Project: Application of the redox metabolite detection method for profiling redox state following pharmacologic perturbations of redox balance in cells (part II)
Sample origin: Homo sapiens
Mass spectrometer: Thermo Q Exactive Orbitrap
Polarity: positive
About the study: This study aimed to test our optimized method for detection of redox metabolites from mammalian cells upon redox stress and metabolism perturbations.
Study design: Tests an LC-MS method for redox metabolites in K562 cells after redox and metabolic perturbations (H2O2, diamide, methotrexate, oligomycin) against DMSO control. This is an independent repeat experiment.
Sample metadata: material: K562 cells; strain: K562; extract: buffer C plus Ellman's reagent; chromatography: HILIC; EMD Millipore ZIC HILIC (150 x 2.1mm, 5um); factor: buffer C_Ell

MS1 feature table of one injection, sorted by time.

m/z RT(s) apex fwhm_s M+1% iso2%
132.081 368 2.7e5 22 - -
431.168 368 1.8e5 15 - -
151.055 368 1.6e5 17 - -
143.073 368 1.5e5 17 - -
215.131 368 1.5e5 20 - -
162.998 368 1.4e5 26 - -
109.063 368 1.4e5 15 - -
130.065 368 1.4e5 17 - -
112.112 368 1.4e5 32 - -
208.118 368 1.3e5 22 - -
420.223 368 1.1e5 13 - -
105.037 368 1.1e5 17 - -
189.067 368 9.5e4 13 - -
747.607 368 9.0e4 11 - -
300.201 368 8.9e4 72 - -
150.009 368 8.2e4 13 - -
242.157 368 8.0e4 15 - -
115.054 368 7.6e4 11 - -
254.089 368 5.0e4 11 - -
243.052 370 8.8e5 22 14 8
168.077 370 8.1e5 26 - -
87.026 370 2.4e5 17 - -
205.089 370 1.8e5 9 - -
238.116 370 1.7e5 20 - -
188.061 370 1.7e5 13 - -
206.094 370 1.6e5 11 - -
509.217 370 1.6e5 17 - -
155.068 370 1.3e5 17 - -
158.068 370 1.3e5 20 - -
106.049 370 1.1e5 15 - -
388.189 370 1.0e5 15 - -
117.057 370 9.7e4 15 - -
244.129 370 8.5e4 32 - -
667.013 370 8.4e4 17 - -
212.164 370 6.3e4 13 - -
238.180 370 5.1e4 17 - -
156.077 372 5.4e5 39 - -
299.118 372 1.5e5 17 - -
340.267 372 1.4e5 28 - -
630.953 372 1.2e5 17 - -
185.064 372 1.1e5 13 - -
123.040 372 1.1e5 24 - -
234.982 372 9.8e4 26 - -
561.301 372 8.7e4 13 - -
620.435 372 8.6e4 28 - -
203.139 372 8.3e4 11 - -
174.998 372 8.1e4 13 - -
808.581 372 8.0e4 15 - -
90.091 372 5.6e4 17 - -
250.188 372 5.2e4 13 - -
125.036 372 5.0e4 11 - -
138.055 375 8.1e5 17 7 -
178.086 375 4.8e5 13 - -
212.091 375 9.2e4 13 - -
154.086 375 7.9e4 13 - -
215.139 375 7.3e4 11 - -
181.028 375 6.5e4 13 - -
150.077 375 6.3e4 11 - -
282.119 377 1.1e6 17 13 -
385.255 377 1.3e5 30 - -
225.084 377 7.9e4 11 - -
383.217 377 5.7e4 9 - -
601.334 379 4.1e5 17 36 -
199.063 379 1.9e5 13 - -
182.190 379 1.9e5 19 - -
569.985 379 1.4e5 13 - -
270.217 379 1.3e5 28 - -
159.065 379 1.2e5 30 - -
186.087 379 1.2e5 15 - -
232.042 379 1.2e5 15 - -
258.991 379 8.7e4 9 - -
357.087 379 6.9e4 11 - -
209.153 379 5.7e4 9 - -
141.066 381 5.8e5 7 - -
257.053 381 3.6e5 13 - -
174.014 381 3.4e5 17 - -
184.060 381 2.5e5 13 - -
198.087 381 2.2e5 15 - -
227.102 381 1.9e5 15 - -
202.071 381 1.8e5 11 - -
303.056 381 1.4e5 19 - -
165.051 381 1.1e5 19 - -
235.169 381 8.6e4 15 - -
140.002 381 8.2e4 20 - -
120.055 381 6.2e4 15 - -
709.196 383 7.0e5 19 34 -
413.141 383 4.3e5 13 - -
423.186 383 2.2e5 13 - -
181.053 383 2.0e5 9 - -
316.188 383 9.5e4 9 - -
274.092 383 8.4e4 9 - -
262.128 385 1.1e6 9 - -
397.013 385 9.2e5 9 - -
371.192 385 8.8e5 9 - -
204.043 385 6.7e5 15 - -
171.076 385 6.5e5 9 - -
253.129 385 5.6e5 11 - -
245.149 385 5.5e5 11 - -
418.960 385 5.4e5 9 - -
102.055 385 5.2e5 11 - -
170.117 385 4.5e5 15 - -
346.110 385 3.9e5 6 - -
392.057 385 3.9e5 9 - -
217.118 385 3.9e5 11 - -
196.097 385 3.9e5 9 - -
426.081 385 3.8e5 9 - -
375.031 385 3.6e5 9 - -
203.102 385 3.4e5 13 - -
115.123 385 3.3e5 87 - -
131.047 385 3.2e5 9 - -
261.120 385 2.9e5 13 - -
174.076 385 2.7e5 9 - -
120.065 385 2.5e5 13 - -
230.113 385 2.1e5 15 - -
327.165 385 2.1e5 11 - -
201.123 385 1.7e5 9 - -
341.181 385 1.6e5 13 - -
677.242 385 1.5e5 15 92 -
229.154 385 1.4e5 80 - -
112.050 385 1.4e5 15 - -
201.087 385 1.4e5 17 - -
146.081 385 1.4e5 9 - -
244.092 385 1.3e5 15 - -
233.113 385 1.2e5 9 - -
90.055 385 1.1e5 9 - -
338.065 385 1.1e5 9 - -
400.243 385 9.4e4 41 - -
706.536 385 9.3e4 13 - -
209.023 385 9.3e4 11 - -
445.977 385 9.0e4 32 - -
257.149 385 8.5e4 15 - -
789.617 385 6.3e4 9 - -
447.346 385 6.3e4 15 - -
186.160 385 5.7e4 26 - -
147.076 385 5.7e4 11 - -
190.107 387 8.4e5 37 - -
600.075 387 7.7e5 11 28 -
776.965 387 6.6e5 11 38 -
168.011 387 4.3e5 11 - -
159.076 387 3.8e5 15 - -
143.081 387 2.9e5 9 - -
172.060 387 2.9e5 13 - -
237.086 387 2.7e5 9 - -
367.197 387 2.6e5 13 - -
144.065 387 2.6e5 13 - -
161.092 387 2.0e5 11 - -
285.082 387 1.8e5 11 - -
268.090 387 1.8e5 9 - -
389.057 387 1.7e5 9 - -
175.108 387 1.6e5 9 - -
806.940 387 1.5e5 15 - -
319.136 387 1.4e5 9 - -
307.064 387 1.4e5 11 31 -
236.112 387 1.0e5 9 - -
225.098 387 9.7e4 13 - -
391.026 387 9.4e4 9 - -
357.249 387 8.3e4 13 - -
142.086 387 8.2e4 48 - -
128.071 387 8.1e4 28 - -
153.041 387 7.9e4 9 - -
561.994 387 7.5e4 13 - -
119.016 390 8.2e5 11 - -
410.968 390 3.2e5 11 - -
176.037 390 1.6e5 9 - -
347.036 390 1.1e5 13 - -
328.011 390 1.0e5 69 - -
610.183 390 9.4e4 43 - -
337.030 390 9.2e4 48 - -
246.094 390 7.0e4 15 - -
227.064 392 7.8e5 15 10 -
106.050 392 4.9e5 11 - -
224.112 392 1.2e5 17 - -
170.042 392 9.7e4 9 - -
243.037 392 9.0e4 11 - -
214.126 392 7.7e4 72 - -
471.206 392 7.7e4 11 - -
172.169 392 6.8e4 39 - -
482.404 392 6.0e4 22 - -
284.196 394 6.5e5 39 15 -
192.024 394 2.6e5 9 - -
250.139 394 2.0e5 11 - -
431.384 394 1.8e5 39 24 -
121.040 394 1.7e5 15 - -
428.275 394 1.4e5 41 - -
258.108 394 1.3e5 13 - -
208.169 394 1.3e5 48 - -
170.081 394 1.2e5 17 - -
372.065 394 1.0e5 26 - -
620.435 394 8.6e4 35 - -
188.092 394 8.0e4 17 - -
232.118 394 8.0e4 22 - -
560.470 394 7.8e4 37 - -
537.166 394 7.7e4 20 - -
415.009 394 7.2e4 24 - -
436.341 394 6.7e4 39 - -
211.169 394 6.1e4 22 - -
144.138 394 5.8e4 28 - -
350.326 394 5.7e4 9 - -
477.152 394 5.6e4 17 - -
116.107 394 5.5e4 33 - -
205.082 396 1.1e6 13 7 -
188.055 396 4.2e5 11 - -
102.128 396 2.8e5 138 - -
222.097 396 1.8e5 56 - -
346.054 396 8.6e4 13 - -
79.021 396 5.5e4 20 - -
194.140 396 5.3e4 13 - -
90.091 398 2.6e5 17 - -
145.072 398 1.9e5 15 - -
172.133 398 1.0e5 26 - -
284.160 398 9.4e4 35 - -
250.079 398 8.4e4 9 - -
191.055 398 7.3e4 11 - -
170.970 398 6.7e4 9 - -
203.139 401 8.8e5 13 10 -
152.057 401 8.5e5 15 - -
243.060 401 4.7e5 17 - -
205.104 401 3.6e5 15 - -
162.112 401 1.2e5 15 - -
228.083 401 1.1e5 15 - -
111.055 401 8.8e4 22 - -
74.024 401 8.6e4 15 - -
283.032 401 7.6e4 13 - -
133.072 401 7.6e4 15 - -
361.015 401 5.6e4 9 - -
184.072 401 5.0e4 13 - -
191.102 403 1.0e6 13 7 -
160.017 403 9.2e5 13 - -
267.058 403 7.8e5 20 10 -
194.102 403 1.9e5 26 - -
245.076 403 1.7e5 15 - -
217.068 403 1.6e5 24 - -
213.084 403 1.4e5 13 - -
464.373 403 1.2e5 43 - -
214.118 403 1.1e5 15 - -
374.062 403 1.0e5 22 - -
176.092 403 9.3e4 35 - -
353.119 403 9.0e4 22 - -
217.154 403 8.7e4 15 - -
261.242 403 6.0e4 22 - -
325.038 403 5.7e4 11 - -
190.012 403 5.2e4 15 - -
162.013 403 5.1e4 9 - -
169.122 403 5.0e4 15 - -
261.144 405 8.9e5 30 11 -
339.263 405 7.0e5 41 21 -
165.066 405 4.5e5 15 - -
295.128 405 2.0e5 15 - -
198.124 405 1.4e5 20 - -
283.126 405 1.1e5 11 - -
190.071 405 9.4e4 11 - -
123.040 405 8.6e4 41 - -
237.107 405 7.2e4 35 - -
195.996 405 5.2e4 11 - -
383.399 407 1.4e5 24 - -
128.953 407 6.7e4 15 - -
173.043 407 6.3e4 13 - -
219.195 407 5.3e4 20 - -
167.037 407 5.0e4 9 - -
113.060 407 4.9e4 11 - -
203.183 409 8.6e4 39 - -
168.065 409 8.5e4 39 - -
129.066 409 7.0e4 13 - -
238.180 409 6.6e4 22 - -
203.052 409 6.4e4 13 - -
212.143 409 4.9e4 26 - -
204.030 411 4.8e5 13 - -
204.086 411 4.3e5 52 - -
186.076 411 2.0e5 52 - -
216.030 411 1.9e5 20 - -
440.943 411 1.6e5 46 - -
194.067 411 1.6e5 13 - -
216.049 411 1.6e5 15 - -
226.012 411 1.0e5 13 - -
283.116 411 1.0e5 11 - -
234.185 411 9.7e4 39 - -
415.210 411 7.5e4 35 - -
147.092 411 6.6e4 35 - -
282.221 411 6.5e4 35 - -
272.112 411 5.7e4 15 - -
744.587 411 5.3e4 15 - -
227.114 411 5.1e4 11 - -
282.083 414 8.1e5 13 - -
257.074 414 7.8e5 13 - -
244.079 414 6.3e5 20 10 -
356.217 414 4.6e5 15 18 -
77.091 414 4.4e5 13 - -
273.048 414 2.3e5 13 - -
118.090 414 2.0e5 15 - -
144.102 414 2.0e5 15 - -
787.602 414 1.7e5 20 - -
352.171 414 1.5e5 9 - -
309.128 414 1.4e5 13 - -
118.051 414 1.3e5 9 - -
357.176 414 1.3e5 13 - -
734.566 414 1.0e5 15 - -
238.086 414 9.9e4 15 - -
358.233 414 9.6e4 35 - -
235.092 414 9.5e4 11 - -
759.571 414 9.4e4 11 - -
260.052 414 8.9e4 15 - -
706.536 414 8.6e4 26 - -
304.247 414 7.7e4 56 - -
210.061 414 7.7e4 33 - -
216.098 414 7.6e4 22 - -
218.138 414 7.6e4 15 - -
789.617 414 7.3e4 28 - -
154.086 414 7.1e4 30 - -
444.331 414 7.0e4 30 - -
158.117 414 6.4e4 30 - -
150.112 414 6.4e4 50 - -
158.027 414 6.3e4 17 - -
447.346 414 6.2e4 9 - -
280.150 414 5.9e4 13 - -
125.036 414 5.8e4 28 - -
718.571 414 5.3e4 9 - -
330.190 414 5.0e4 9 - -
194.048 416 4.9e5 26 - -
162.050 416 3.8e5 13 - -
119.083 416 2.4e5 13 - -
411.285 416 2.4e5 13 - -
288.202 416 2.1e5 22 - -
131.162 416 1.4e5 37 - -
278.123 416 1.3e5 15 - -
183.078 416 1.3e5 78 - -
314.138 416 1.3e5 9 - -
146.081 416 1.2e5 15 - -
298.096 416 1.2e5 22 - -
155.081 416 1.1e5 13 - -
209.069 416 9.1e4 13 - -
172.096 416 8.9e4 24 - -
177.113 416 8.9e4 41 - -
222.108 416 8.7e4 11 - -
214.099 416 8.3e4 26 - -
301.110 416 8.0e4 11 - -
239.100 416 7.8e4 15 - -
228.123 416 7.5e4 26 - -
747.607 416 7.4e4 17 - -
546.399 416 7.3e4 13 - -
100.076 416 7.2e4 37 - -
365.206 416 7.0e4 15 - -
455.420 416 6.5e4 9 - -
220.133 416 6.5e4 24 - -
101.107 416 6.2e4 35 - -
244.117 416 6.0e4 11 - -
539.329 416 5.8e4 15 - -
193.133 416 5.5e4 35 - -
244.094 418 6.5e5 15 - -
175.022 418 3.1e5 11 - -
266.076 418 1.6e5 13 - -
226.025 418 1.0e5 56 - -
145.097 418 9.1e4 9 - -
217.082 418 8.3e4 26 - -
212.087 418 7.5e4 9 - -
139.112 418 5.7e4 9 - -
153.041 420 1.9e5 13 - -
197.004 420 1.1e5 9 - -
184.073 420 7.8e4 11 - -
376.059 420 6.3e4 22 - -
98.984 420 6.3e4 9 - -
482.404 420 6.3e4 11 - -
299.118 422 1.1e6 17 6 -
127.050 422 6.5e5 13 - -
175.071 422 2.7e5 11 - -
120.065 422 1.9e5 17 - -
158.045 422 1.4e5 11 - -
197.053 422 1.1e5 9 - -
277.136 422 9.3e4 11 - -
403.230 422 8.2e4 15 - -
374.062 422 7.7e4 11 - -
151.112 422 6.4e4 35 - -
337.030 422 6.2e4 11 - -
391.127 422 5.6e4 11 - -
170.117 424 3.4e5 13 - -
119.085 424 1.1e5 26 - -
146.117 424 9.5e4 9 - -
315.092 424 9.4e4 11 - -
125.071 424 8.9e4 69 - -
283.126 424 8.3e4 11 - -
120.056 424 7.6e4 41 - -
532.439 424 7.2e4 39 - -
205.086 424 7.1e4 24 - -
262.147 424 6.7e4 9 - -
230.095 424 6.2e4 15 - -
226.159 424 5.4e4 9 - -
217.118 427 5.5e5 32 - -
310.175 427 4.7e5 20 - -
451.006 427 1.7e5 20 - -
335.032 427 1.7e5 9 - -
83.060 427 1.6e5 13 - -
448.085 427 1.5e5 15 - -
462.146 427 1.3e5 76 - -
305.120 427 1.1e5 9 - -
234.097 427 9.1e4 9 - -
203.223 427 9.0e4 9 - -
152.047 429 7.5e5 169 - -
213.059 429 5.5e5 11 - -
199.180 429 4.4e5 397 - -
354.201 429 4.1e5 17 - -
154.044 429 3.1e5 149 - -
